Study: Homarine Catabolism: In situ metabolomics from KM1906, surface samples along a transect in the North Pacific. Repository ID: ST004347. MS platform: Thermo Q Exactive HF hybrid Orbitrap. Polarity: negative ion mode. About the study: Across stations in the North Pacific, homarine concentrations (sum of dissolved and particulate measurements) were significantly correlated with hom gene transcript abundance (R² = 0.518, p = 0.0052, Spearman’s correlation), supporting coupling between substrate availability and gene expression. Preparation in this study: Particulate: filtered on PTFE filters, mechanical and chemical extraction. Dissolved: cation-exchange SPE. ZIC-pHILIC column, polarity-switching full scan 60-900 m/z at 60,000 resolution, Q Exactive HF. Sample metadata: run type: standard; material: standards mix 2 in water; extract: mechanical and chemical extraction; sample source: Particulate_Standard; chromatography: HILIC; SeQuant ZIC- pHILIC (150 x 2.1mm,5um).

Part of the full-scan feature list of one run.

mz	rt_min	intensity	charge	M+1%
78.973	8.58	5.1e4	-	-
186.113	8.60	3.1e5	-	-
142.086	8.60	2.4e5	-	-
155.017	8.60	1.6e5	-	-
137.986	8.60	1.0e5	-	-
230.103	8.61	3.5e5	-	-
193.998	8.61	3.3e5	-	-
114.547	8.61	1.1e5	-	-
216.073	8.61	1.1e5	-	-
169.098	8.61	6.8e4	-	-
92.024	8.61	6.7e4	-	-
78.918	8.63	8.5e4	-	-
339.904	8.63	8.3e4	-	-
121.051	8.63	5.0e4	-	-
406.961	8.64	9.5e4	-	-
65.013	8.64	9.3e4	-	-
269.249	8.64	5.8e4	-	-
123.937	8.67	5.6e4	-	-
227.026	8.69	1.1e5	-	-
188.093	8.69	9.1e4	-	-
169.086	8.70	8.5e4	-	-
107.049	8.72	4.6e4	-	-
94.997	8.72	4.0e4	-	-
212.132	8.73	1.1e5	-	-
265.148	8.73	4.7e4	-	-
339.200	8.76	7.2e4	-	-
192.911	8.78	1.5e5	-	-
350.861	8.78	9.8e4	-	-
219.175	8.78	8.1e4	-	-
215.083	8.78	4.6e4	-	-
283.630	8.82	4.6e4	-	-
215.092	8.84	1.5e5	-	-
194.939	8.84	9.0e4	-	-
72.992	8.84	6.5e4	-	-
252.930	8.84	5.8e4	-	-
340.017	8.85	6.0e4	-	-
221.154	8.85	5.8e4	-	-
134.972	8.85	5.7e4	-	-
169.098	8.85	5.3e4	-	-
294.888	8.87	8.4e4	-	-
61.017	8.88	3.4e5	-	-
135.960	8.88	7.1e4	-	-
61.970	8.88	7.0e4	-	-
209.934	8.88	5.2e4	-	-
322.006	8.88	5.1e4	-	-
287.078	8.90	2.2e5	-	-
203.092	8.90	1.1e5	-	-
63.961	8.90	5.1e4	-	-
273.884	8.91	9.7e4	-	-
150.937	8.91	8.9e4	-	-
115.075	8.93	3.1e5	-	-
233.924	8.93	1.8e5	-	-
145.051	8.93	1.6e5	-	-
293.892	8.93	1.3e5	-	-
82.029	8.93	1.2e5	-	-
311.902	8.93	1.2e5	-	-
212.240	8.93	1.1e5	-	-
80.011	8.93	9.0e4	-	-
133.984	8.93	8.8e4	-	-
95.024	8.93	6.5e4	-	-
95.029	8.93	6.4e4	-	-
180.958	8.93	6.0e4	-	-
131.034	8.93	5.1e4	-	-
211.912	8.94	2.9e5	-	-
212.235	8.94	1.7e5	-	-
94.931	8.94	1.1e5	-	-
95.028	8.94	8.1e4	-	-
123.888	8.94	4.1e4	-	-
370.869	8.96	9.8e4	-	-
219.175	8.96	6.6e4	-	-
93.017	8.96	5.1e4	-	-
61.001	8.97	1.9e5	-	-
198.954	8.97	6.6e4	-	-
118.926	8.97	5.7e4	-	-
288.909	8.99	1.1e5	-	-
159.066	9.00	8.9e4	-	-
268.072	9.00	6.0e4	-	-
234.921	9.02	1.3e5	-	-
72.992	9.02	5.2e4	-	-
274.881	9.03	4.9e4	-	-
128.034	9.05	7.8e4	-	-
304.067	9.06	1.4e5	-	-
64.000	9.06	1.2e5	-	-
242.104	9.06	7.4e4	-	-
195.906	9.08	3.6e5	-	-
157.050	9.08	2.7e5	-	-
322.065	9.08	2.6e5	-	-
201.100	9.08	1.1e5	-	-
83.013	9.09	1.1e5	-	-
173.045	9.09	7.0e4	-	-
63.961	9.09	5.0e4	-	-
283.630	9.09	4.5e4	-	-
99.008	9.11	7.2e4	-	-
175.061	9.11	6.6e4	-	-
91.029	9.12	2.2e5	-	-
145.051	9.12	1.7e5	-	-
92.024	9.12	1.4e5	-	-
121.051	9.12	1.2e5	-	-
196.903	9.12	1.1e5	-	-
565.176	9.12	1.0e5	-	-
65.997	9.12	9.3e4	-	-
146.024	9.12	8.8e4	-	-
265.148	9.12	7.1e4	-	-
147.066	9.12	6.9e4	-	-
227.025	9.14	8.6e4	-	-
217.127	9.14	7.6e4	-	-
411.090	9.14	7.4e4	-	-
206.163	9.14	7.4e4	-	-
147.029	9.15	7.3e4	-	-
123.901	9.17	9.5e4	-	-
281.249	9.17	8.8e4	-	-
260.114	9.18	1.6e5	-	-
130.040	9.18	6.6e4	-	-
132.056	9.20	2.1e5	-	-
115.003	9.20	8.7e4	-	-
125.004	9.21	1.1e5	-	-
166.050	9.21	7.8e4	-	-
107.043	9.21	7.0e4	-	-
477.067	9.21	5.4e4	-	-
113.060	9.23	1.3e5	-	-
376.950	9.23	1.2e5	-	-
126.011	9.23	1.1e5	-	-
471.943	9.23	5.2e4	-	-
299.969	9.24	1.4e5	-	-
255.089	9.24	7.4e4	-	-
377.947	9.26	1.2e5	-	-
407.100	9.27	2.5e5	-	-
125.006	9.27	1.5e5	-	-
181.997	9.27	9.9e4	-	-
115.075	9.29	2.5e5	-	-
137.940	9.29	2.5e5	-	-
99.925	9.29	6.9e4	-	-
95.984	9.29	6.6e4	-	-
171.102	9.29	6.2e4	-	-
209.934	9.29	5.7e4	-	-
283.630	9.29	5.7e4	-	-
806.124	9.30	1.0e5	-	-
227.202	9.30	8.8e4	-	-
339.905	9.30	7.5e4	-	-
453.928	9.32	1.4e5	-	-
271.004	9.32	8.6e4	-	-
133.984	9.32	7.7e4	-	-
157.086	9.32	5.4e4	-	-
81.952	9.32	5.2e4	-	-
227.547	9.33	2.3e5	-	-
163.987	9.33	1.4e5	-	-
175.061	9.33	7.8e4	-	-
128.034	9.33	6.0e4	-	-
123.951	9.33	4.7e4	-	-
298.972	9.36	1.3e5	-	-
151.039	9.36	6.3e4	-	-
227.023	9.38	1.1e5	-	-
65.997	9.38	5.8e4	-	-
107.035	9.39	3.4e5	-	-
171.066	9.39	1.3e5	-	-
120.056	9.39	1.3e5	-	-
163.062	9.39	1.1e5	-	-
287.078	9.41	2.1e5	-	-
125.010	9.42	3.5e5	-	-
94.931	9.42	1.2e5	-	-
227.022	9.42	1.2e5	-	-
168.050	9.42	8.2e4	-	-
123.934	9.42	5.7e4	-	-
173.081	9.44	1.0e5	-	-
346.101	9.45	9.1e4	-	-
339.200	9.47	8.3e4	-	-
258.921	9.47	7.8e4	-	-
123.881	9.47	4.6e4	-	-
61.998	9.48	2.0e5	-	-
102.055	9.48	1.5e5	-	-
281.249	9.48	8.8e4	-	-
112.998	9.48	7.9e4	-	-
96.984	9.50	2.8e5	-	-
302.982	9.50	1.1e5	-	-
168.077	9.50	8.5e4	-	-
111.019	9.50	7.6e4	-	-
114.019	9.50	7.2e4	-	-
212.235	9.51	2.6e5	-	-
91.021	9.51	2.2e5	-	-
145.051	9.51	1.8e5	-	-
143.070	9.51	1.5e5	-	-
95.028	9.51	1.0e5	-	-
125.035	9.51	8.0e4	-	-
378.023	9.51	7.7e4	-	-
111.055	9.51	7.2e4	-	-
225.038	9.53	1.7e5	-	-
96.008	9.53	7.4e4	-	-
138.066	9.53	6.8e4	-	-
241.050	9.53	6.7e4	-	-
130.040	9.53	6.0e4	-	-
61.018	9.54	3.5e5	-	-
413.081	9.54	3.0e5	-	-
212.241	9.54	1.7e5	-	-
407.120	9.54	1.3e5	-	-
181.059	9.54	1.3e5	-	-
240.112	9.54	8.7e4	-	-
99.008	9.56	1.7e5	-	-
212.132	9.56	1.2e5	-	-
266.052	9.56	1.2e5	-	-
460.206	9.56	1.2e5	-	-
